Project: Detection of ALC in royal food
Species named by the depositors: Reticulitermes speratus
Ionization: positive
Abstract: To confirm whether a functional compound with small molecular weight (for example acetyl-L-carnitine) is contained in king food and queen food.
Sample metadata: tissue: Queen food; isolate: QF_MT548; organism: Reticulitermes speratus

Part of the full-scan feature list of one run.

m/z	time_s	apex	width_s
194.0191	48	1.0e5	11
146.9963	48	8.6e4	13
146.9952	48	8.6e4	11
228.2322	48	7.7e4	12
137.1327	48	4.2e6	14
318.1528	48	1.1e5	13
279.9458	48	9.1e4	5
179.9920	48	8.7e4	8
418.1645	48	7.5e4	5
173.0290	49	4.9e6	9
213.1599	49	1.0e5	23
146.9744	49	1.0e5	9
237.0795	49	1.0e7	16
177.0911	49	7.0e4	4
199.1693	50	1.5e7	4
118.9794	50	9.7e6	10
223.0639	50	9.0e6	5
171.1017	50	7.4e5	11
371.1177	50	1.5e5	26
153.1276	51	1.4e7	6
511.8292	51	1.3e5	4
180.1594	51	1.0e5	4
169.9838	51	8.9e4	6
200.0146	51	6.7e4	7
185.1174	51	2.8e5	7
332.2797	51	7.6e4	5
185.0811	52	1.1e5	7
191.1280	52	9.8e4	12
121.0176	52	9.2e4	4
196.0904	52	9.5e4	8
277.9720	53	1.0e5	10
153.1277	54	1.4e7	2
127.0756	54	3.6e5	3
164.9903	54	1.5e5	6
179.0640	54	7.9e4	4
182.0708	55	1.0e5	21
161.1327	55	8.1e4	4
373.0807	55	6.8e4	5
149.0124	55	1.2e7	6
481.3024	56	1.3e5	4
127.0756	57	3.8e5	4
